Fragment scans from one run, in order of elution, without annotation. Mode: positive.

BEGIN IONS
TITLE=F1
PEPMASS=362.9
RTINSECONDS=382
159.0 66
163.1 73
181.1 55
227.0 70
227.5 48
227.9 25
228.3 21
249.1 66
251.7 55
262.1 59
263.7 54
292.9 66
295.9 84
298.3 55
300.9 27
332.1 88
340.7 62
353.1 45
361.2 48
361.2 100
363.1 64
363.3 36
END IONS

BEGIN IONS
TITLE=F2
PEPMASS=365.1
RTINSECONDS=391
84.6 10
86.3 4
95.2 13
216.2 6
224.5 6
229.1 9
234.2 10
243.1 10
251.0 11
251.2 10
259.9 10
279.1 12
307.1 14
317.2 8
336.9 9
343.0 12
343.4 11
361.1 16
361.8 4
362.8 21
362.9 5
363.2 11
365.1 100
365.2 14
365.2 8
365.4 3
END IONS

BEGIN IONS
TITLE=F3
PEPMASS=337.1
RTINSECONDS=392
90.3 11
115.6 6
161.3 11
186.9 13
195.1 15
197.0 8
311.5 11
332.4 7
335.2 15
335.3 11
337.0 12
337.1 100
337.2 15
337.4 5
END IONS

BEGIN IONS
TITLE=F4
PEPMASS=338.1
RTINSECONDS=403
88.7 36
131.9 42
134.0 45
211.0 48
224.9 27
225.1 51
264.9 41
265.0 64
274.3 60
275.3 42
295.0 41
299.2 47
300.1 67
309.0 42
321.3 38
336.2 51
336.2 41
338.1 100
338.3 48
END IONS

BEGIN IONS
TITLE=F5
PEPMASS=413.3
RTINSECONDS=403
100.7 50
125.1 5
135.0 30
258.9 31
263.8 16
288.9 16
301.1 100
301.9 16
338.8 26
343.9 45
344.3 34
371.2 57
375.0 34
391.9 39
406.6 26
406.7 14
407.2 36
407.4 19
411.1 24
411.2 13
413.1 25
413.3 57
END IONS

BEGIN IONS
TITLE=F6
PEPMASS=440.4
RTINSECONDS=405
102.1 12
107.0 14
135.1 15
217.1 14
226.9 10
228.7 13
250.2 14
283.3 25
284.3 12
300.3 12
304.9 11
306.1 14
310.6 23
329.2 11
333.2 11
340.1 12
340.3 32
360.6 11
371.3 12
372.9 12
383.1 15
401.3 17
428.8 12
436.2 11
437.2 12
438.3 10
438.8 16
440.4 100
END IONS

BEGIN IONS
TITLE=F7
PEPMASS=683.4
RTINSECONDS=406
147.0 31
199.1 27
215.1 26
220.9 35
243.1 28
245.1 33
272.9 42
329.2 28
336.9 22
337.1 20
362.9 18
366.1 28
371.1 25
381.1 27
386.9 25
431.3 25
435.2 52
467.0 19
544.8 19
559.0 30
590.1 22
597.3 23
598.2 36
598.3 18
606.5 46
639.4 22
683.3 24
683.4 100
END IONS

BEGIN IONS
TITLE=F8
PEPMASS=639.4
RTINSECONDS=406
111.0 28
226.9 30
250.2 24
287.2 32
289.2 17
308.8 20
327.2 30
364.8 24
462.3 17
526.9 29
530.9 23
553.3 32
554.3 28
562.0 25
573.9 21
574.9 18
622.4 11
637.3 19
639.4 100
639.6 17
END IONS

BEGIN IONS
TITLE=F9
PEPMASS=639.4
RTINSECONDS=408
97.1 8
121.8 19
127.0 11
142.1 15
155.1 29
175.0 13
231.1 12
271.1 7
303.1 11
332.6 11
337.1 8
368.0 8
370.8 12
416.8 9
448.1 11
460.0 8
488.9 16
505.0 10
508.9 14
534.0 7
539.5 17
553.3 12
553.3 12
573.2 9
574.0 14
619.4 9
639.3 9
639.4 100
END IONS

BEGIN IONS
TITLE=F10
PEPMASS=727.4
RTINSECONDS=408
154.2 16
155.1 16
157.1 27
220.9 29
243.1 18
271.2 23
284.1 22
312.2 21
337.1 18
347.2 25
347.8 28
362.9 23
371.0 16
375.2 32
384.9 16
400.8 16
418.9 24
430.9 18
470.0 20
499.8 18
534.8 18
607.4 13
630.6 24
636.1 30
641.3 22
653.7 25
683.2 23
727.5 100
END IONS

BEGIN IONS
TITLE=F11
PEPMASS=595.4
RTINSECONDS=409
134.0 16
147.7 18
164.8 15
185.1 23
192.3 18
200.1 14
214.1 18
215.1 18
311.6 12
333.2 16
347.2 18
387.3 13
416.7 14
440.2 16
456.8 18
461.3 24
509.3 23
510.3 14
511.3 12
518.8 16
523.0 16
523.3 14
535.2 14
553.8 12
556.3 17
585.8 22
595.4 100
595.5 13
END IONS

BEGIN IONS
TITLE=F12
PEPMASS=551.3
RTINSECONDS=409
98.0 26
126.1 19
148.1 13
183.1 8
220.9 20
277.0 22
287.1 23
311.2 17
313.1 15
317.1 12
345.2 14
346.9 7
385.1 11
390.7 15
414.9 14
430.9 21
438.9 13
454.1 16
466.2 19
477.3 15
480.1 16
499.2 15
499.9 14
500.5 18
504.8 11
531.2 16
551.4 100
551.4 12
END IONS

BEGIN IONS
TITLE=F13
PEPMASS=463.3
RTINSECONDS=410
196.5 13
208.7 20
276.1 36
281.1 30
285.0 14
329.9 24
335.1 21
335.9 14
369.8 36
377.2 23
395.2 36
420.2 43
462.9 14
463.3 100
END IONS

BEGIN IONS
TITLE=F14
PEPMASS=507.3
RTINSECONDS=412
142.1 2
171.1 7
190.5 5
199.1 6
227.1 10
243.1 6
281.0 8
307.9 4
310.2 5
326.3 5
331.6 4
333.9 6
351.4 4
374.6 4
379.7 6
384.7 3
389.1 6
396.0 7
409.8 4
414.8 7
421.2 11
422.2 5
429.3 5
437.4 3
464.7 4
494.1 5
501.3 7
507.3 100
END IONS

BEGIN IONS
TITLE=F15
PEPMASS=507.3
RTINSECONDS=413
127.0 8
144.0 8
171.1 7
243.1 6
264.7 3
282.7 8
282.9 13
286.8 8
287.2 6
288.9 7
304.9 5
348.9 8
356.9 9
357.9 8
362.9 5
381.2 9
389.9 5
421.2 7
422.2 7
425.7 7
469.8 8
476.5 8
496.9 9
504.5 3
507.0 6
507.1 7
507.3 100
507.5 5
END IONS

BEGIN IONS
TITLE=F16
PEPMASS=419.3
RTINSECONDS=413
135.1 15
148.0 14
183.9 14
212.6 6
222.0 7
227.0 11
260.4 10
293.5 3
353.3 10
374.8 11
415.1 8
415.4 5
417.3 7
419.2 7
419.3 100
419.4 8
END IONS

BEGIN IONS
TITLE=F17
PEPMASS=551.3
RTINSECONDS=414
154.9 14
215.1 8
217.1 13
226.9 14
259.1 12
298.4 17
365.2 9
399.2 17
425.2 15
439.1 14
441.3 8
452.6 17
453.2 9
464.9 8
465.3 10
466.3 10
467.3 12
468.9 10
481.1 13
481.2 9
498.7 15
505.3 8
509.0 13
528.0 15
548.5 11
549.4 9
551.2 11
551.4 100
END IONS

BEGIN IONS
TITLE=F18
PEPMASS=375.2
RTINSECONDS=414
78.0 13
195.1 23
234.4 24
331.3 33
358.1 28
375.3 100
375.3 30
END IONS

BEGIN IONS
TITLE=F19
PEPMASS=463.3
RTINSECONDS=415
133.0 7
147.0 10
156.1 8
183.3 2
198.2 11
203.0 3
218.1 8
228.0 10
325.2 6
331.7 4
336.9 7
354.9 11
377.2 6
392.3 5
402.9 6
419.2 7
426.2 6
428.4 9
430.9 3
446.9 7
459.6 7
463.1 11
463.2 6
463.2 8
463.3 100
END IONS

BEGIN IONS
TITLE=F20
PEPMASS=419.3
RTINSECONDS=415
124.3 19
216.9 22
218.8 10
219.1 17
315.2 18
335.0 14
348.9 21
350.9 15
361.2 19
392.4 23
417.2 16
419.3 100
END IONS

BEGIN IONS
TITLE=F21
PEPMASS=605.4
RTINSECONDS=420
79.2 30
166.0 23
263.1 18
287.2 24
289.2 28
298.9 19
309.6 31
335.2 16
337.1 36
339.0 20
356.9 20
362.9 25
365.1 68
365.2 22
396.9 19
466.8 27
493.9 31
494.3 27
522.8 21
560.8 27
561.4 27
568.8 27
570.3 20
602.4 17
603.4 20
603.5 18
603.6 20
605.4 100
END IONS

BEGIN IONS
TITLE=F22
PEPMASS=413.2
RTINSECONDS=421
216.9 25
271.2 38
301.2 35
329.9 45
345.2 32
372.2 24
375.2 33
394.2 26
411.3 34
411.3 38
413.1 33
413.3 100
END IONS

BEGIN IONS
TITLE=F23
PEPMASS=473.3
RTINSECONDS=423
159.1 13
185.0 13
218.0 10
236.9 7
250.1 7
363.2 9
365.1 10
391.2 12
392.3 12
406.2 3
413.2 12
451.2 12
471.2 4
471.3 10
473.2 5
473.2 3
473.3 100
END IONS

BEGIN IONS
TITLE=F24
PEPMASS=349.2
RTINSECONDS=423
238.7 29
276.9 56
286.9 54
347.1 46
347.2 33
347.3 79
349.2 100
END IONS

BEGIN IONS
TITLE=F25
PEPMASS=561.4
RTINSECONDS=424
203.3 24
220.9 36
261.6 20
261.9 12
264.6 24
270.0 31
288.9 25
306.0 29
337.1 24
343.2 22
349.2 16
356.0 18
356.9 20
365.1 31
368.9 25
395.2 22
398.9 20
406.6 21
424.9 27
429.3 10
447.9 22
494.9 24
512.8 12
522.3 33
554.9 10
559.5 25
559.5 20
561.4 100
END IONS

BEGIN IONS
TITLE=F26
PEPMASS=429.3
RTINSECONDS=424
156.9 6
208.9 6
222.2 5
227.0 11
228.0 5
261.7 5
269.1 7
280.2 5
296.0 6
298.3 6
305.9 7
310.3 7
311.3 9
325.2 6
338.2 8
341.5 8
344.8 5
371.0 5
392.7 8
394.9 9
395.8 5
403.9 5
404.3 6
427.1 6
429.2 6
429.3 100
429.4 6
429.5 6
END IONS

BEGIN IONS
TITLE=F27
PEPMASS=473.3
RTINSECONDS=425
84.2 19
201.0 17
202.2 3
218.1 17
258.9 13
271.0 12
283.6 21
291.2 14
323.0 14
341.1 11
401.9 21
426.9 15
469.1 15
471.3 23
473.3 100
473.4 11
END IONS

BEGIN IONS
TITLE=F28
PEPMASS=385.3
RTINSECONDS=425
75.4 3
105.1 14
135.2 7
314.8 8
319.3 8
319.7 10
331.9 9
364.2 6
365.6 9
383.3 8
385.1 8
385.3 100
END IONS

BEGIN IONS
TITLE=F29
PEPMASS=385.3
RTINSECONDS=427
111.3 17
232.8 18
233.3 10
233.7 5
233.8 7
308.9 15
320.3 16
349.2 12
385.1 23
385.2 25
385.2 18
385.2 23
385.3 100
385.4 19
END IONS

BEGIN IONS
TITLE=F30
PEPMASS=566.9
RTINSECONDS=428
179.1 43
190.9 25
214.1 28
226.9 63
240.9 26
258.9 35
270.3 30
349.2 35
362.9 31
363.9 31
365.1 37
367.8 39
372.2 27
413.0 37
430.9 48
430.9 100
433.0 31
442.8 30
464.3 43
496.9 51
497.8 25
499.8 29
531.3 50
553.4 34
564.5 25
565.1 36
565.4 56
567.0 32
END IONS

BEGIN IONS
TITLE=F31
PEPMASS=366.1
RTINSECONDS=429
147.0 36
148.7 30
167.2 59
170.3 24
217.4 5
224.5 43
226.9 37
239.1 31
252.2 34
270.4 41
301.2 31
306.9 31
326.2 22
343.3 23
363.3 23
364.2 27
364.2 55
366.1 100
366.3 40
END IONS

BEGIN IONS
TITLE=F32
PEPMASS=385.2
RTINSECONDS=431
95.5 40
223.8 12
331.1 28
364.2 32
383.1 44
383.3 27
385.2 39
385.3 30
385.3 100
END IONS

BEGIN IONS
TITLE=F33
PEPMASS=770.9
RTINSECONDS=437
220.8 49
227.0 100
271.0 29
294.9 33
362.9 28
366.1 32
395.1 31
406.8 49
430.9 35
437.2 35
498.9 21
501.0 26
515.9 22
549.1 33
577.9 21
589.3 27
634.9 27
643.1 23
714.8 27
721.8 36
731.7 37
746.8 25
749.9 32
752.4 30
767.7 37
768.8 25
770.8 24
770.9 22
END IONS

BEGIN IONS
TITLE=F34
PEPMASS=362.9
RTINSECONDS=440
76.9 67
135.1 56
159.0 58
205.1 62
227.0 100
243.1 67
249.2 67
279.4 85
281.2 56
335.2 48
351.6 45
355.9 52
359.1 35
361.2 38
361.3 35
362.9 32
363.2 65
363.2 82
363.3 48
END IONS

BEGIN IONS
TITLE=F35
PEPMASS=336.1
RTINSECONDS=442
98.5 100
179.0 71
213.1 17
280.8 71
334.1 58
334.2 32
336.2 33
END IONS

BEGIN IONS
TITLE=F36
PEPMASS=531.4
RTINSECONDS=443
198.3 4
227.0 26
257.0 32
271.0 21
295.6 21
410.8 30
430.4 29
466.2 19
481.1 21
488.8 30
495.2 24
498.9 29
500.7 33
512.8 32
516.9 22
528.8 31
529.1 27
531.4 100
531.8 23
END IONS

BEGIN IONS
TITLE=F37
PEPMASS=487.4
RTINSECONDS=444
158.9 10
159.0 20
201.0 18
235.1 16
287.1 24
303.9 16
320.4 18
341.2 18
352.3 18
373.1 14
373.2 15
375.6 22
442.8 9
446.8 9
451.7 11
459.3 15
484.6 27
485.4 19
487.1 18
487.4 100
END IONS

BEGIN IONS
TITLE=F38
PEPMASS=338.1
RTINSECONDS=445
120.9 37
135.0 48
136.9 54
147.4 25
158.0 46
183.1 62
200.9 70
203.1 44
237.8 45
262.5 42
269.9 48
308.9 51
333.9 68
335.2 51
336.2 35
338.1 100
END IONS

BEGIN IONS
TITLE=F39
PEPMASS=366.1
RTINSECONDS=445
181.9 19
207.2 27
282.2 32
284.0 25
295.9 18
305.8 26
335.9 18
341.2 17
348.7 5
362.4 17
364.2 62
364.3 35
366.0 20
366.0 10
366.1 100
366.4 8
END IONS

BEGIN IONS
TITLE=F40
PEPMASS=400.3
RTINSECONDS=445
184.3 38
235.1 21
277.5 16
325.1 29
333.2 22
335.6 20
338.9 19
343.0 32
343.1 8
359.2 22
398.3 34
398.3 31
400.0 12
400.2 25
400.3 100
400.4 24
400.5 41
END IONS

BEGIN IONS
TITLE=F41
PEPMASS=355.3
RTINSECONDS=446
75.3 12
99.1 21
112.4 15
113.1 13
147.1 11
167.0 16
200.6 11
242.2 13
258.9 16
277.2 11
286.9 14
288.9 15
295.3 12
296.3 5
296.3 4
296.5 5
313.3 12
314.3 17
331.3 20
332.3 14
341.0 5
351.2 12
352.5 8
353.3 26
355.3 100
355.4 10
END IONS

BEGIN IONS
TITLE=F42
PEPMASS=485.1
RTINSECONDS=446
97.7 21
162.5 23
223.1 21
332.4 29
332.9 21
334.8 20
337.9 16
410.4 13
463.2 28
465.4 32
466.4 23
467.3 28
485.1 100
485.2 27
485.2 5
485.4 21
END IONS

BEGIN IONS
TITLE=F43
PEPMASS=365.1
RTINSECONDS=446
94.4 9
122.6 6
140.0 6
159.0 10
186.5 2
186.6 3
189.8 13
226.9 9
243.2 6
251.1 8
251.2 7
267.1 9
272.0 7
279.8 14
306.4 10
309.0 4
324.2 9
327.8 7
363.2 8
363.3 10
365.1 100
365.2 8
END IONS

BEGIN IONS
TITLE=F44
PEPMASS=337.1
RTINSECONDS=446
158.9 10
184.9 16
192.1 9
204.3 7
207.7 7
276.8 4
335.1 15
335.2 17
335.3 13
336.8 13
337.1 100
337.3 6
END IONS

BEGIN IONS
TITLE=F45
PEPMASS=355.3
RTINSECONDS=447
86.4 6
116.3 6
147.1 5
156.8 6
182.0 6
191.3 6
199.6 7
202.5 7
220.9 5
227.7 6
247.9 7
256.5 5
266.9 7
268.1 6
288.9 5
290.9 6
291.5 7
295.3 6
313.3 10
331.3 15
332.3 5
336.3 6
338.2 6
350.3 5
353.2 5
355.2 5
355.3 100
355.3 7
END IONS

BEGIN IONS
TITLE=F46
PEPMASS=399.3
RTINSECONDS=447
118.1 16
184.3 14
186.9 15
215.1 20
255.4 9
266.8 18
279.6 11
327.8 11
354.3 10
361.3 14
377.5 23
382.6 9
385.3 14
399.3 100
399.4 17
END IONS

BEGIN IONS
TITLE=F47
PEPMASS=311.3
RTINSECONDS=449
102.6 3
137.2 23
197.1 22
206.0 22
206.5 10
213.4 13
223.2 24
231.3 26
241.9 19
253.2 8
308.9 7
309.1 13
309.2 16
309.2 4
311.3 100
END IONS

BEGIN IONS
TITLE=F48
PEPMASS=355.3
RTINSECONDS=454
78.4 59
204.7 69
223.1 44
224.3 7
232.7 64
288.9 37
315.1 41
331.3 33
332.3 61
333.3 40
352.9 18
353.1 39
353.3 57
353.3 41
353.7 22
355.0 10
355.2 41
355.2 40
355.3 100
355.4 29
END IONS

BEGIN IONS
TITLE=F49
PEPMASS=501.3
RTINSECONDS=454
159.0 20
161.8 13
184.9 9
226.9 100
229.0 16
279.2 20
320.9 22
322.3 33
324.0 8
337.1 21
362.9 25
363.0 15
363.3 11
393.1 12
399.2 22
407.9 11
429.3 18
430.9 13
467.8 29
494.7 15
498.0 22
499.3 9
501.0 8
501.3 66
501.4 20
END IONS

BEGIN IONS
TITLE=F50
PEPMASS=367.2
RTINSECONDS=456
105.0 6
151.2 5
168.2 5
216.9 6
217.1 4
228.1 5
236.7 7
243.1 5
248.1 10
301.6 5
305.3 7
331.3 7
334.6 8
351.8 6
359.2 9
364.1 6
364.2 3
365.1 100
365.2 3
365.7 3
367.1 14
367.2 7
367.2 5
367.2 6
END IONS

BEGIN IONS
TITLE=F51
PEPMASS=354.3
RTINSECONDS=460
76.8 36
100.1 45
265.2 34
288.9 43
295.3 31
296.3 33
297.3 39
313.5 17
314.3 33
315.2 37
331.3 100
333.3 33
349.3 36
354.3 41
354.3 62
354.3 46
354.3 33
354.3 47
END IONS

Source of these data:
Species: Homo sapiens
MS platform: maXis
Study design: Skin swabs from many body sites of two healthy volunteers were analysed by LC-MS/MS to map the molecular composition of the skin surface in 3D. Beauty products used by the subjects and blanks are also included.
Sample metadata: material: skin swab
Title: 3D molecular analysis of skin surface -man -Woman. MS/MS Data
